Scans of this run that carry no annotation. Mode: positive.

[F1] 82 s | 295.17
Ion m/z | Int.
--- | ---
70.066 | 3
86.097 | 100
91.059 | 3
120.081 | 2
136.076 | 8
165.055 | 3
182.081 | 17
225.043 | 7
227.023 | 2

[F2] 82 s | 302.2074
Ion m/z | Int.
--- | ---
70.066 | 7
72.082 | 54
84.045 | 2
84.082 | 3
86.097 | 100
185.165 | 83
189.123 | 14
199.180 | 10
213.160 | 65
227.176 | 8
302.209 | 11

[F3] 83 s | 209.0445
Ion m/z | Int.
--- | ---
68.998 | 13
79.055 | 3
95.050 | 4
107.049 | 4
121.029 | 4
123.044 | 3
135.044 | 16
137.060 | 2
163.039 | 28
165.055 | 20
167.034 | 7
181.049 | 17
191.034 | 30
209.044 | 100

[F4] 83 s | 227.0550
Ion m/z | Int.
--- | ---
68.998 | 7
86.097 | 2
95.050 | 3
107.050 | 3
121.029 | 3
135.044 | 16
163.039 | 33
165.055 | 11
167.034 | 7
181.049 | 45
191.034 | 14
209.044 | 100

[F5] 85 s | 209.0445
Ion m/z | Int.
--- | ---
68.998 | 13
79.055 | 3
95.050 | 6
107.050 | 4
121.029 | 4
123.044 | 3
135.044 | 15
163.039 | 29
165.055 | 19
167.034 | 7
175.050 | 2
181.050 | 18
191.034 | 29
209.044 | 100

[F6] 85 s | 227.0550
Ion m/z | Int.
--- | ---
68.998 | 6
95.049 | 2
107.049 | 2
121.029 | 2
135.044 | 15
163.039 | 29
165.055 | 11
167.034 | 7
181.049 | 43
191.034 | 13
209.045 | 100

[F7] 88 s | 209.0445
Ion m/z | Int.
--- | ---
68.998 | 14
79.055 | 3
95.050 | 7
107.049 | 4
121.029 | 4
123.044 | 4
135.044 | 17
137.060 | 1
163.039 | 26
165.055 | 22
167.034 | 7
181.049 | 16
191.034 | 29
209.044 | 100

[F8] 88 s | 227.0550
Ion m/z | Int.
--- | ---
68.998 | 6
86.097 | 2
95.050 | 3
107.050 | 3
121.029 | 2
135.044 | 15
163.039 | 28
165.055 | 10
167.034 | 8
181.049 | 43
191.034 | 11
209.045 | 100

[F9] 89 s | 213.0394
Ion m/z | Int.
--- | ---
68.998 | 3
70.066 | 11
86.097 | 2
88.076 | 7
127.039 | 3
135.008 | 8
167.034 | 3
181.013 | 39
195.029 | 100

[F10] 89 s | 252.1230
Ion m/z | Int.
--- | ---
70.066 | 10
91.055 | 4
95.050 | 5
119.086 | 21
138.055 | 8
147.080 | 9
154.086 | 4
165.091 | 4
175.075 | 6
180.065 | 13
193.086 | 23
234.112 | 13
235.096 | 25
252.123 | 100

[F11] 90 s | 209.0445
Ion m/z | Int.
--- | ---
68.998 | 13
79.055 | 3
95.050 | 5
107.050 | 4
121.029 | 4
123.044 | 4
135.044 | 16
137.060 | 2
163.039 | 24
165.055 | 18
167.034 | 6
181.049 | 15
191.034 | 25
209.044 | 100

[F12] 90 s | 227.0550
Ion m/z | Int.
--- | ---
68.998 | 7
86.097 | 10
95.050 | 3
107.050 | 2
121.028 | 3
123.045 | 2
135.044 | 17
163.039 | 30
165.055 | 11
167.034 | 9
181.049 | 42
191.034 | 11
209.044 | 100

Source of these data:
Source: Penicillium brevicompactum
Instrument: Q Exactive Plus
Preparation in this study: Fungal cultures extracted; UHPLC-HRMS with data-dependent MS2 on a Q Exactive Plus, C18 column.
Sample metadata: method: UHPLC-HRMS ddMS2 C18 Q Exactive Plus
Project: environmental fungi dataset 01
